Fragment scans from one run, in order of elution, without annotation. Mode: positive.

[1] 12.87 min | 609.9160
221.150 (1.000); 577.371 (0.868); 85.105 (0.823); 89.060 (0.750); 337.089 (0.691); 103.040 (0.573); 117.099 (0.573); 465.371 (0.544); 494.729 (0.500); 574.453 (0.485); 527.299 (0.456); 175.140 (0.412); 593.494 (0.397); 454.913 (0.382)

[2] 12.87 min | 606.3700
157.129 (1.000); 576.401 (0.976); 89.059 (0.924); 403.043 (0.886); 133.084 (0.582); 588.279 (0.468); 177.107 (0.456); 364.273 (0.456); 392.318 (0.405); 588.347 (0.405); 58.040 (0.380); 243.123 (0.380); 512.355 (0.367); 397.218 (0.342)

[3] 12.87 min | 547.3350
387.201 (1.000); 451.275 (0.865); 279.149 (0.808); 235.133 (0.712); 243.104 (0.634); 407.391 (0.577); 176.028 (0.539); 521.304 (0.519); 153.058 (0.481); 297.189 (0.481); 210.181 (0.461); 175.134 (0.423); 357.326 (0.423); 529.331 (0.423)

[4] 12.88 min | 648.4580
648.454 (1.000); 175.129 (0.919); 295.127 (0.685); 117.103 (0.519); 175.142 (0.519); 415.749 (0.454); 117.087 (0.370); 117.841 (0.287); 620.438 (0.287); 620.915 (0.287); 59.049 (0.278); 117.093 (0.278); 460.341 (0.278); 621.434 (0.278)

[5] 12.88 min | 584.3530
567.457 (1.000); 327.206 (0.829); 217.056 (0.658); 133.088 (0.566); 371.228 (0.539); 177.115 (0.487); 149.107 (0.434); 549.410 (0.434); 554.373 (0.408); 89.055 (0.395); 562.371 (0.395); 499.344 (0.382); 139.908 (0.368); 393.148 (0.368)

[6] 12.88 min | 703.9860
670.458 (1.000); 670.960 (0.754); 633.292 (0.228); 545.389 (0.147); 671.448 (0.136); 611.403 (0.116); 671.961 (0.113); 663.351 (0.110); 115.081 (0.107); 519.543 (0.098); 244.914 (0.087); 518.367 (0.084); 563.509 (0.081); 619.382 (0.081)

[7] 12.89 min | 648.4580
117.092 (1.000); 343.071 (0.636); 648.462 (0.522); 620.411 (0.366); 166.137 (0.336); 117.087 (0.335); 116.086 (0.300); 233.175 (0.282); 175.144 (0.252); 620.504 (0.252); 108.093 (0.216); 441.178 (0.198); 613.438 (0.198); 350.742 (0.180)

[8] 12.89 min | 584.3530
133.087 (1.000); 554.369 (0.775); 177.115 (0.551); 392.672 (0.506); 131.073 (0.461); 125.132 (0.405); 401.213 (0.371); 102.066 (0.348); 154.835 (0.348); 155.113 (0.337); 550.361 (0.315); 574.900 (0.315); 519.660 (0.281); 59.054 (0.270)

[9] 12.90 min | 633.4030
576.910 (1.000); 576.392 (0.948); 599.392 (0.529); 271.861 (0.505); 215.179 (0.459); 360.811 (0.459); 411.188 (0.459); 101.064 (0.428); 595.403 (0.428); 205.103 (0.413); 421.414 (0.413)

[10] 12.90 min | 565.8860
144.084 (1.000); 183.124 (0.627); 443.817 (0.458); 133.085 (0.424); 282.290 (0.424); 323.090 (0.424); 383.188 (0.424); 411.210 (0.424); 322.201 (0.407); 405.151 (0.407); 479.333 (0.407); 367.198 (0.390); 89.064 (0.373); 57.067 (0.356)

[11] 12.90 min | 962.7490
962.744 (1.000); 231.194 (0.215); 173.162 (0.123); 173.148 (0.081); 859.964 (0.065); 115.111 (0.059); 762.406 (0.057); 922.974 (0.051); 159.132 (0.049); 692.080 (0.047); 839.510 (0.045); 175.139 (0.041); 233.173 (0.041); 607.092 (0.041)

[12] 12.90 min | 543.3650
89.061 (1.000); 278.784 (0.910); 447.306 (0.821); 502.357 (0.696); 385.204 (0.678); 122.062 (0.643); 499.307 (0.607); 525.358 (0.607); 123.113 (0.500); 255.160 (0.500); 159.078 (0.464); 166.092 (0.446); 205.121 (0.446); 331.219 (0.446)

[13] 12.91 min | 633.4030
576.387 (1.000); 601.038 (0.958); 575.420 (0.788); 604.909 (0.788); 564.949 (0.766); 128.035 (0.745); 209.079 (0.702); 466.930 (0.659); 537.451 (0.659); 323.307 (0.596)

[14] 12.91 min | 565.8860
413.343 (1.000); 423.216 (0.881); 377.224 (0.416); 175.046 (0.396); 309.279 (0.396); 315.160 (0.376); 239.019 (0.356); 412.245 (0.356); 442.822 (0.346); 525.294 (0.346); 521.286 (0.337); 392.852 (0.327); 442.802 (0.327); 232.984 (0.307)

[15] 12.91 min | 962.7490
962.736 (1.000); 289.238 (0.076); 173.157 (0.067); 234.183 (0.064); 231.194 (0.060); 174.154 (0.052); 667.721 (0.050); 738.000 (0.048); 115.080 (0.044); 627.855 (0.038); 844.957 (0.038); 620.407 (0.035); 899.603 (0.034); 233.202 (0.031)

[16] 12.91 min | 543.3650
416.342 (1.000); 543.371 (0.893); 133.082 (0.644); 144.083 (0.644); 414.132 (0.603); 229.118 (0.576); 231.165 (0.507); 436.863 (0.452); 510.351 (0.452); 281.306 (0.411); 319.302 (0.411); 382.328 (0.411); 442.262 (0.397); 257.215 (0.384)

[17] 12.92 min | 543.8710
144.086 (1.000); 470.323 (0.384); 129.086 (0.348); 353.273 (0.348); 525.349 (0.268); 271.102 (0.250); 299.225 (0.250); 301.187 (0.250); 442.330 (0.232); 461.284 (0.232); 289.118 (0.188); 259.298 (0.179); 445.358 (0.179); 516.498 (0.179)

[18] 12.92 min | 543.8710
269.045 (1.000); 429.305 (0.940); 175.136 (0.900); 526.245 (0.840); 137.109 (0.780); 303.831 (0.740); 427.190 (0.700); 389.290 (0.580); 514.384 (0.560); 303.054 (0.520); 291.078 (0.480); 445.338 (0.480); 497.388 (0.460); 526.387 (0.440)

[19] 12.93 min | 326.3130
285.111 (1.000); 285.095 (0.617); 102.098 (0.573); 150.073 (0.559); 153.158 (0.514); 145.098 (0.500); 255.109 (0.500); 152.075 (0.456); 131.127 (0.412); 156.174 (0.412); 57.075 (0.368); 228.091 (0.368); 107.087 (0.353); 147.090 (0.353)

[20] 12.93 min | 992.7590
992.747 (1.000); 631.742 (0.082); 975.745 (0.074); 465.358 (0.055); 931.062 (0.052); 476.055 (0.051); 133.086 (0.050); 702.254 (0.048); 975.681 (0.046); 221.135 (0.043); 576.407 (0.040); 436.679 (0.039); 99.115 (0.034); 970.087 (0.030)

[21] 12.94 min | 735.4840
735.488 (1.000); 573.540 (0.127); 550.176 (0.060); 551.408 (0.039); 282.276 (0.038); 165.932 (0.036); 133.091 (0.030); 704.490 (0.028); 378.935 (0.027); 633.846 (0.026); 550.233 (0.025); 161.134 (0.024); 563.844 (0.024); 577.434 (0.022)

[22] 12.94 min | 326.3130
245.892 (1.000); 227.083 (0.846); 102.092 (0.833); 256.257 (0.551); 157.068 (0.525); 285.095 (0.513); 196.096 (0.461); 89.026 (0.423); 186.095 (0.398); 71.052 (0.384); 72.051 (0.384); 116.111 (0.372); 153.076 (0.308); 107.049 (0.295)

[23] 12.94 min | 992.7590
992.751 (1.000); 975.731 (0.145); 976.735 (0.056); 385.362 (0.048); 89.060 (0.045); 425.766 (0.045); 487.296 (0.031); 738.267 (0.030); 221.141 (0.029); 547.321 (0.028); 267.182 (0.027); 219.126 (0.023); 853.522 (0.023); 974.983 (0.023)

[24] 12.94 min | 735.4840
735.489 (1.000); 555.522 (0.098); 699.468 (0.051); 479.285 (0.047); 707.477 (0.047); 572.514 (0.045); 554.507 (0.042); 573.530 (0.042); 574.522 (0.037); 692.984 (0.037); 344.203 (0.026); 556.525 (0.026); 200.139 (0.025); 489.187 (0.025)

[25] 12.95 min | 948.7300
948.721 (1.000); 931.710 (0.084); 441.296 (0.050); 620.413 (0.048); 133.088 (0.042); 441.273 (0.040); 385.361 (0.037); 932.723 (0.033); 175.100 (0.033); 369.243 (0.029); 624.513 (0.026); 741.351 (0.026); 905.636 (0.025); 932.686 (0.025)

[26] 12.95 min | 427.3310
353.142 (1.000); 83.088 (0.951); 189.132 (0.761); 391.221 (0.620); 285.156 (0.565); 233.121 (0.544); 227.179 (0.468); 297.217 (0.468); 253.197 (0.446); 83.081 (0.436); 81.071 (0.435); 251.258 (0.435); 253.210 (0.435); 386.192 (0.435)

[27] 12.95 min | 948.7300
932.691 (1.000); 133.089 (0.801); 931.693 (0.726); 940.174 (0.584); 907.052 (0.472); 341.334 (0.354); 177.116 (0.298); 397.240 (0.261); 385.374 (0.250); 732.821 (0.242); 931.662 (0.236); 686.424 (0.186); 135.109 (0.174); 309.203 (0.174)

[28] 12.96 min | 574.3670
255.145 (1.000); 365.210 (0.642); 458.372 (0.623); 410.903 (0.547); 515.654 (0.509); 236.117 (0.453); 378.268 (0.453); 390.146 (0.453); 116.976 (0.434); 231.127 (0.396); 247.132 (0.396); 262.194 (0.377); 393.828 (0.377); 423.222 (0.377)

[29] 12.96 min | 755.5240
215.153 (1.000); 186.119 (0.855); 755.515 (0.658); 117.052 (0.566); 186.133 (0.513); 623.394 (0.513); 671.465 (0.500); 722.001 (0.500); 737.797 (0.447); 389.253 (0.434); 621.336 (0.421); 299.223 (0.408); 577.042 (0.369); 336.119 (0.316)

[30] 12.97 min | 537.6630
496.306 (1.000); 413.322 (0.563); 297.083 (0.445); 261.191 (0.222); 453.386 (0.215); 281.045 (0.207); 479.190 (0.207); 282.282 (0.193); 316.959 (0.193); 176.991 (0.185); 369.186 (0.185); 414.805 (0.185); 221.048 (0.178); 495.301 (0.178)

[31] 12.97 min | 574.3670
515.487 (1.000); 539.484 (0.800); 303.235 (0.667); 223.102 (0.654); 405.180 (0.547); 390.141 (0.467); 116.082 (0.453); 243.138 (0.373); 237.165 (0.347); 399.219 (0.334); 435.019 (0.334); 489.183 (0.334); 542.386 (0.334); 333.954 (0.320)

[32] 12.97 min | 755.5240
186.108 (1.000); 89.065 (0.896); 637.904 (0.805); 117.092 (0.634); 542.841 (0.598); 571.170 (0.537); 389.263 (0.524); 696.438 (0.488); 672.967 (0.402); 117.055 (0.391); 258.163 (0.390); 733.018 (0.390); 172.110 (0.366); 573.414 (0.354)

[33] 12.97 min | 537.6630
497.322 (1.000); 496.307 (0.832); 497.302 (0.812); 441.239 (0.525); 413.324 (0.436); 281.042 (0.426); 423.198 (0.386); 281.063 (0.356); 479.339 (0.356); 501.323 (0.356); 214.125 (0.347); 515.215 (0.297); 383.181 (0.258); 439.254 (0.258)

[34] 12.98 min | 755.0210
215.148 (1.000); 670.457 (0.637); 186.120 (0.541); 117.088 (0.529); 175.132 (0.505); 621.439 (0.505); 87.084 (0.421); 634.397 (0.409); 215.154 (0.404); 277.193 (0.397); 242.940 (0.385); 157.096 (0.373); 569.220 (0.373); 424.211 (0.361)

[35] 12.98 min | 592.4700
157.122 (1.000); 158.095 (0.955); 134.061 (0.866); 438.235 (0.866); 159.140 (0.800); 464.409 (0.800); 100.113 (0.733); 537.335 (0.733); 575.398 (0.689); 271.127 (0.667); 533.374 (0.645); 423.190 (0.578); 155.106 (0.533); 580.355 (0.511)

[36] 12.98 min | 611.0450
179.073 (1.000); 364.425 (0.960); 492.175 (0.800); 576.340 (0.780); 371.215 (0.600); 601.885 (0.580); 242.106 (0.540); 337.163 (0.540); 165.088 (0.500); 231.156 (0.500); 101.062 (0.480); 573.832 (0.480); 355.081 (0.440); 547.497 (0.420)

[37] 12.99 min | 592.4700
101.099 (1.000); 123.048 (0.878); 244.133 (0.878); 333.026 (0.854); 548.161 (0.756); 337.160 (0.707); 177.149 (0.634); 248.093 (0.634); 239.147 (0.610); 565.255 (0.610); 229.045 (0.585); 381.168 (0.585); 587.324 (0.585); 175.128 (0.561)

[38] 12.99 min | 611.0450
589.415 (1.000); 147.113 (0.684); 356.087 (0.645); 537.237 (0.421); 131.085 (0.408); 527.384 (0.408); 509.245 (0.394); 519.559 (0.394); 575.416 (0.342); 601.867 (0.342); 299.045 (0.329); 497.462 (0.329); 557.307 (0.329); 407.756 (0.316)

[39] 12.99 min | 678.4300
678.440 (1.000); 109.085 (0.074); 537.490 (0.068); 175.138 (0.065); 233.184 (0.054); 291.235 (0.052); 115.079 (0.047); 595.377 (0.034); 671.383 (0.031); 387.284 (0.027); 175.126 (0.026); 259.101 (0.026); 559.336 (0.025); 71.086 (0.024)

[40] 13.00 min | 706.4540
479.320 (1.000); 662.458 (0.908); 243.145 (0.570); 183.067 (0.508); 600.389 (0.508); 417.252 (0.446); 489.318 (0.446); 638.494 (0.446); 470.338 (0.431); 330.201 (0.416); 490.283 (0.385); 555.356 (0.385); 692.456 (0.385); 255.094 (0.369)

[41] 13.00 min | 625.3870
362.209 (1.000); 612.398 (0.950); 483.813 (0.667); 581.191 (0.633); 373.274 (0.550); 265.105 (0.433); 607.160 (0.417); 143.091 (0.400); 495.218 (0.400); 167.106 (0.383); 391.187 (0.383); 264.201 (0.367); 545.399 (0.367); 609.455 (0.367)

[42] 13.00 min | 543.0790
276.163 (1.000); 360.217 (0.855); 448.030 (0.655); 526.404 (0.546); 496.348 (0.491); 347.260 (0.455); 458.392 (0.437); 117.094 (0.400); 213.014 (0.400); 404.308 (0.400); 413.291 (0.382); 206.124 (0.364); 480.424 (0.364); 503.365 (0.364)

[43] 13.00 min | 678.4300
537.478 (1.000); 240.137 (0.760); 538.494 (0.497); 537.496 (0.418); 175.131 (0.402); 562.197 (0.351); 637.410 (0.343); 592.059 (0.278); 638.133 (0.278); 593.497 (0.270); 424.224 (0.241); 227.197 (0.234); 255.229 (0.219); 117.101 (0.212)

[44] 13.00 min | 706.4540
428.217 (1.000); 163.126 (0.769); 663.392 (0.600); 215.103 (0.554); 325.877 (0.523); 230.157 (0.507); 419.764 (0.507); 206.912 (0.431); 306.178 (0.431); 233.172 (0.415); 137.132 (0.400); 59.051 (0.385); 393.284 (0.369); 477.180 (0.369)

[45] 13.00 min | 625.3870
613.500 (1.000); 473.077 (0.932); 487.348 (0.773); 303.172 (0.727); 454.334 (0.727); 80.956 (0.704); 585.358 (0.659); 393.258 (0.636); 223.101 (0.613); 323.041 (0.591); 359.248 (0.591); 610.279 (0.591); 424.229 (0.568); 599.349 (0.568)

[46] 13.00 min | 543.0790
364.339 (1.000); 401.306 (0.717); 263.211 (0.604); 423.227 (0.509); 381.451 (0.472); 506.393 (0.472); 375.060 (0.453); 498.299 (0.396); 183.126 (0.358); 231.983 (0.358); 59.050 (0.340); 409.351 (0.340)

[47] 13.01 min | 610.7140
261.152 (1.000); 571.350 (0.822); 141.125 (0.756); 319.156 (0.733); 175.131 (0.622); 511.828 (0.622); 195.124 (0.578); 210.116 (0.533); 505.342 (0.533); 527.074 (0.533); 571.303 (0.511); 147.099 (0.467); 209.075 (0.467); 343.019 (0.467)

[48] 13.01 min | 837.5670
837.568 (1.000); 821.336 (0.043); 777.562 (0.036); 467.918 (0.030); 505.359 (0.028); 529.128 (0.028); 808.528 (0.025); 667.841 (0.023); 765.471 (0.022); 807.881 (0.022); 117.093 (0.021); 197.073 (0.021); 617.062 (0.021); 798.578 (0.020)

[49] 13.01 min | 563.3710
563.370 (1.000); 441.796 (0.519); 291.226 (0.212); 157.121 (0.170); 81.068 (0.135); 262.997 (0.084); 508.797 (0.084); 545.308 (0.081); 423.216 (0.078); 479.321 (0.078); 177.119 (0.072); 518.373 (0.072); 278.054 (0.063); 302.734 (0.060)

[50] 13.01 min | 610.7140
407.339 (1.000); 588.349 (0.660); 404.373 (0.639); 101.098 (0.484); 575.482 (0.423); 325.679 (0.402); 457.362 (0.402); 569.388 (0.392); 592.441 (0.361); 377.234 (0.340); 532.916 (0.330); 442.278 (0.319); 483.433 (0.309); 484.045 (0.299)

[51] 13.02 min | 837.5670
350.186 (1.000); 831.825 (0.712); 750.180 (0.509); 109.102 (0.458); 811.289 (0.441); 265.166 (0.424); 447.300 (0.407); 584.453 (0.407); 674.573 (0.407); 115.073 (0.390); 631.494 (0.390); 742.474 (0.390); 554.858 (0.373); 738.339 (0.373)

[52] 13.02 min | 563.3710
441.824 (1.000); 482.979 (0.813); 441.809 (0.761); 157.122 (0.684); 117.091 (0.555); 408.072 (0.529); 273.210 (0.477); 191.148 (0.464); 520.270 (0.426); 521.304 (0.413); 150.108 (0.400); 391.249 (0.400); 99.083 (0.374); 140.069 (0.374)

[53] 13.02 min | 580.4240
560.688 (1.000); 553.332 (0.638); 475.016 (0.594); 518.354 (0.580); 562.436 (0.522); 301.069 (0.478); 342.018 (0.449); 205.146 (0.420); 118.973 (0.377); 266.188 (0.362); 284.174 (0.348); 341.015 (0.348); 539.525 (0.333); 87.078 (0.319)

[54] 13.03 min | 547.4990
210.187 (1.000); 227.214 (0.303); 265.171 (0.073); 98.988 (0.063); 211.185 (0.053); 530.506 (0.052); 211.197 (0.044); 512.477 (0.039); 504.770 (0.034); 520.340 (0.032); 471.280 (0.030); 176.047 (0.026); 532.531 (0.026); 531.501 (0.025)

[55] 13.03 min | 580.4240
261.134 (1.000); 562.451 (0.820); 439.207 (0.700); 497.245 (0.660); 406.224 (0.580); 572.248 (0.580); 489.037 (0.560); 333.230 (0.520); 187.074 (0.480); 544.406 (0.480); 570.866 (0.480); 59.051 (0.460); 334.354 (0.460); 505.321 (0.460)

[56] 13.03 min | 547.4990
210.187 (1.000); 227.213 (0.266); 211.196 (0.080); 502.424 (0.072); 530.508 (0.071); 140.075 (0.067); 227.225 (0.056); 463.374 (0.046); 211.187 (0.041); 446.331 (0.040); 512.278 (0.038); 209.208 (0.037); 79.060 (0.036); 228.216 (0.033)

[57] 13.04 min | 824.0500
824.058 (1.000); 703.237 (0.047); 784.420 (0.027); 615.174 (0.023); 686.438 (0.017); 450.219 (0.016); 474.354 (0.015); 637.432 (0.015); 811.673 (0.015); 425.200 (0.015); 732.545 (0.014); 751.589 (0.014); 544.438 (0.014); 806.531 (0.014)

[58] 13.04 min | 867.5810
867.583 (1.000); 385.225 (0.057); 550.969 (0.049); 414.292 (0.032); 634.476 (0.032); 647.754 (0.032); 651.926 (0.031); 817.518 (0.031); 336.155 (0.029); 740.501 (0.029); 269.729 (0.027); 399.154 (0.027); 699.237 (0.027); 860.095 (0.027)

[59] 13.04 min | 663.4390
523.481 (1.000); 379.097 (0.892); 623.409 (0.818); 648.394 (0.669); 212.103 (0.651); 215.171 (0.613); 542.898 (0.595); 607.420 (0.582); 581.715 (0.558); 645.078 (0.558); 569.308 (0.539); 579.413 (0.521); 447.326 (0.483); 551.332 (0.465)

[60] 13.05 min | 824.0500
824.059 (1.000); 563.070 (0.035); 752.425 (0.032); 117.090 (0.031); 623.470 (0.026); 761.518 (0.023); 624.436 (0.022); 441.311 (0.020); 752.650 (0.019); 508.365 (0.018); 516.243 (0.018); 490.360 (0.017); 131.073 (0.016); 424.214 (0.016)

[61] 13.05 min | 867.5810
867.585 (1.000); 759.020 (0.187); 349.256 (0.057); 523.419 (0.057); 271.213 (0.053); 323.196 (0.045); 838.564 (0.045); 409.254 (0.043); 174.124 (0.042); 784.548 (0.042); 783.563 (0.040); 731.491 (0.038); 303.178 (0.036); 484.347 (0.036)

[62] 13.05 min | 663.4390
663.443 (1.000); 523.474 (0.140); 551.318 (0.077); 447.338 (0.076); 57.069 (0.068); 233.176 (0.065); 378.203 (0.063); 325.227 (0.054); 254.257 (0.050); 394.156 (0.050); 650.103 (0.049); 132.077 (0.045); 159.129 (0.043); 261.117 (0.041)

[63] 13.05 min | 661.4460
644.566 (1.000); 334.338 (0.643); 176.033 (0.543); 379.236 (0.443); 463.295 (0.386); 105.072 (0.372); 117.090 (0.343); 134.081 (0.343); 570.338 (0.343); 503.117 (0.314); 217.079 (0.300); 538.836 (0.300); 331.206 (0.286); 435.303 (0.286)

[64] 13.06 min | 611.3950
611.388 (1.000); 159.140 (0.114); 289.085 (0.105); 459.299 (0.092); 569.125 (0.092); 358.188 (0.086); 469.295 (0.079); 186.136 (0.076); 355.078 (0.076); 375.242 (0.076); 349.302 (0.073); 556.707 (0.073); 456.313 (0.070); 211.109 (0.063)

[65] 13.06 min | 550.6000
233.176 (1.000); 296.265 (0.977); 533.866 (0.954); 215.133 (0.750); 304.166 (0.659); 238.173 (0.636); 146.056 (0.591); 391.292 (0.591); 101.095 (0.545); 267.203 (0.545); 295.225 (0.545); 467.306 (0.545); 171.044 (0.500); 400.937 (0.500)

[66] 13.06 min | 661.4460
570.431 (1.000); 449.386 (0.590); 492.273 (0.443); 238.146 (0.410); 329.281 (0.377); 504.331 (0.361); 547.413 (0.361); 201.170 (0.344); 386.974 (0.344); 454.968 (0.344); 508.306 (0.344); 649.143 (0.344); 313.195 (0.328); 400.145 (0.328)

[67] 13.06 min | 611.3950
611.396 (1.000); 593.523 (0.373); 361.241 (0.230); 261.157 (0.161); 245.123 (0.145); 333.181 (0.130); 528.953 (0.126); 416.911 (0.122); 231.189 (0.115); 59.046 (0.103); 489.302 (0.103); 358.070 (0.099); 511.160 (0.096); 299.242 (0.092)

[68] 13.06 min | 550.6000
469.336 (1.000); 95.090 (0.990); 238.176 (0.887); 282.278 (0.864); 89.056 (0.841); 509.385 (0.819); 283.179 (0.750); 173.136 (0.705); 383.192 (0.682); 133.078 (0.569); 291.121 (0.569); 515.441 (0.546); 249.190 (0.523); 448.183 (0.523)

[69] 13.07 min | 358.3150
358.311 (1.000); 99.050 (0.505); 187.110 (0.439); 248.151 (0.439); 311.155 (0.399); 138.053 (0.346); 82.949 (0.319); 217.044 (0.319); 248.017 (0.319); 238.077 (0.306); 269.132 (0.306); 196.165 (0.266); 298.153 (0.266); 341.027 (0.266)

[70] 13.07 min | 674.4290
674.436 (1.000); 133.082 (0.067); 444.329 (0.066); 463.212 (0.052); 656.855 (0.049); 597.387 (0.047); 663.550 (0.044); 546.349 (0.043); 177.115 (0.041); 271.188 (0.041); 619.074 (0.041); 322.115 (0.039); 131.073 (0.038); 576.503 (0.038)

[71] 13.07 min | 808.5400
808.539 (1.000); 457.129 (0.069); 763.400 (0.061); 166.106 (0.037); 548.318 (0.036); 85.076 (0.034); 143.075 (0.032); 802.471 (0.032); 166.977 (0.031); 760.993 (0.030); 507.234 (0.029); 266.855 (0.026); 456.513 (0.026); 774.613 (0.026)

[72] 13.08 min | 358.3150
358.310 (1.000); 257.095 (0.850); 134.978 (0.725); 161.137 (0.675); 65.042 (0.650); 301.145 (0.650); 234.120 (0.625); 313.102 (0.625); 322.245 (0.625); 111.042 (0.500); 116.053 (0.500); 147.118 (0.500); 188.064 (0.500); 203.172 (0.500)

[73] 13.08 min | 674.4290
674.423 (1.000); 157.117 (0.246); 242.122 (0.242); 373.266 (0.173); 628.388 (0.173); 423.212 (0.165); 175.139 (0.161); 479.408 (0.153); 123.118 (0.133); 415.298 (0.133); 616.426 (0.133); 457.100 (0.129); 383.154 (0.109); 532.347 (0.109)

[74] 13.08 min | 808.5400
808.541 (1.000); 182.160 (0.101); 731.475 (0.046); 773.540 (0.033); 183.095 (0.032); 169.119 (0.028); 407.194 (0.026); 780.466 (0.026); 551.353 (0.024); 291.235 (0.023); 328.238 (0.023); 549.275 (0.023); 186.126 (0.022); 648.914 (0.022)

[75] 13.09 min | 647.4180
367.230 (1.000); 400.275 (0.832); 607.387 (0.694); 503.409 (0.431); 485.219 (0.411); 335.693 (0.379); 606.237 (0.368); 606.507 (0.305); 607.327 (0.305); 588.461 (0.295); 609.402 (0.295); 527.404 (0.284); 189.077 (0.274); 571.326 (0.263)

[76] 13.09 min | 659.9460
101.064 (1.000); 117.092 (0.987); 173.090 (0.943); 101.058 (0.905); 147.107 (0.792); 178.106 (0.741); 640.749 (0.741); 372.230 (0.674); 543.431 (0.674); 213.110 (0.657); 575.276 (0.623); 587.390 (0.556); 191.108 (0.539); 295.225 (0.522)

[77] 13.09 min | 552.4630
133.082 (1.000); 111.120 (0.595); 491.431 (0.483); 511.303 (0.472); 177.114 (0.466); 183.218 (0.461); 336.228 (0.438); 507.207 (0.427); 535.482 (0.427); 262.145 (0.404); 381.289 (0.371); 512.318 (0.371); 177.121 (0.303); 279.228 (0.303)

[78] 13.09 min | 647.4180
101.066 (1.000); 564.985 (0.947); 524.343 (0.714); 175.134 (0.678); 556.614 (0.678); 190.072 (0.661); 630.614 (0.536); 605.839 (0.518); 586.981 (0.500); 217.103 (0.464); 443.098 (0.447); 209.098 (0.429); 446.144 (0.429); 185.109 (0.393)

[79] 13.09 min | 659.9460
546.384 (1.000); 233.182 (0.955); 646.065 (0.791); 101.058 (0.687); 139.073 (0.642); 439.275 (0.612); 301.084 (0.523); 159.105 (0.478); 188.159 (0.448); 560.273 (0.433); 535.168 (0.418); 576.974 (0.418); 603.117 (0.418); 654.661 (0.418)

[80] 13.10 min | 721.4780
721.487 (1.000); 574.699 (0.008); 623.370 (0.007); 233.172 (0.007); 680.308 (0.007); 643.402 (0.006); 686.392 (0.006); 707.765 (0.006); 266.217 (0.005); 574.454 (0.005); 620.568 (0.005); 657.771 (0.005)

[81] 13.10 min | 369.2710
109.099 (1.000); 277.183 (0.647); 190.009 (0.485); 215.110 (0.427); 249.153 (0.427); 147.108 (0.368); 305.174 (0.368); 111.082 (0.324); 225.067 (0.324); 267.152 (0.324); 227.150 (0.294); 123.045 (0.279); 151.071 (0.279); 369.268 (0.279)

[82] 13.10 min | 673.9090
602.429 (1.000); 538.426 (0.750); 275.135 (0.728); 517.297 (0.614); 534.985 (0.614); 471.318 (0.568); 101.062 (0.545); 406.097 (0.523); 606.426 (0.523); 175.130 (0.500); 291.214 (0.500); 127.037 (0.477); 177.100 (0.477); 371.220 (0.455)

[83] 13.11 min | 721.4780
721.487 (1.000); 175.139 (0.008); 351.263 (0.007); 707.875 (0.006); 117.098 (0.006); 438.785 (0.006); 505.352 (0.006); 504.328 (0.006); 607.388 (0.006); 121.103 (0.005); 584.228 (0.005)

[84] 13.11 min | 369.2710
327.967 (1.000); 311.089 (0.836); 151.070 (0.816); 179.070 (0.796); 207.097 (0.592); 217.083 (0.551); 270.176 (0.408); 95.086 (0.387); 150.067 (0.387); 253.103 (0.387); 136.051 (0.367); 137.054 (0.367); 237.129 (0.367); 249.153 (0.367)

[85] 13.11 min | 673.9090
545.366 (1.000); 311.340 (0.881); 291.221 (0.691); 173.110 (0.667); 518.881 (0.667); 59.048 (0.595); 206.146 (0.595); 576.526 (0.595); 133.085 (0.524); 580.058 (0.524); 123.937 (0.476); 161.121 (0.476); 215.028 (0.476); 291.211 (0.476)

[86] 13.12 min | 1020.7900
1020.797 (1.000); 173.148 (0.296); 173.156 (0.225); 231.196 (0.164); 289.238 (0.157); 309.741 (0.146); 115.109 (0.139); 850.463 (0.136); 825.549 (0.125); 917.230 (0.111); 382.324 (0.104); 233.180 (0.093); 507.405 (0.093); 802.711 (0.093)

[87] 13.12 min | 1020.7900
173.152 (1.000); 115.112 (0.717); 875.906 (0.452); 348.291 (0.432); 919.803 (0.422); 231.190 (0.402); 405.317 (0.402); 795.009 (0.304); 233.179 (0.271); 920.008 (0.265); 173.161 (0.258); 289.239 (0.255); 874.234 (0.255); 698.142 (0.226)

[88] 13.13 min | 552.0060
511.380 (1.000); 246.042 (0.961); 473.330 (0.844); 347.085 (0.745); 524.360 (0.706); 425.321 (0.647); 251.192 (0.628); 107.971 (0.510); 250.187 (0.510); 289.271 (0.471); 296.258 (0.471); 408.069 (0.471); 194.080 (0.451); 535.385 (0.451)

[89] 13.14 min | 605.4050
605.398 (1.000); 437.245 (0.100); 312.304 (0.088); 464.283 (0.088); 59.052 (0.069); 65.047 (0.067); 522.961 (0.061); 442.308 (0.059); 502.442 (0.059); 549.291 (0.059); 543.509 (0.057); 246.152 (0.051); 517.206 (0.049); 297.239 (0.047)

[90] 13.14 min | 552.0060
313.257 (1.000); 386.184 (0.433); 534.495 (0.433); 89.061 (0.417); 109.101 (0.417); 538.280 (0.417); 95.061 (0.400); 511.442 (0.400); 534.415 (0.383); 133.085 (0.367); 334.971 (0.367); 123.111 (0.350); 263.179 (0.350); 103.033 (0.333)

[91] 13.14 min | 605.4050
605.405 (1.000); 115.078 (0.081); 422.242 (0.070); 99.082 (0.066); 227.202 (0.066); 149.090 (0.053); 389.257 (0.053); 152.065 (0.051); 179.048 (0.051); 351.165 (0.051); 407.340 (0.051); 602.417 (0.047); 123.945 (0.045); 226.176 (0.045)

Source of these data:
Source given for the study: cover crops
Preparation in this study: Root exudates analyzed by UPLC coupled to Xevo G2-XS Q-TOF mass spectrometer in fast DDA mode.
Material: root exudate
Dataset: CoverCrop RootExudates LCMS/MS DDA
MassIVE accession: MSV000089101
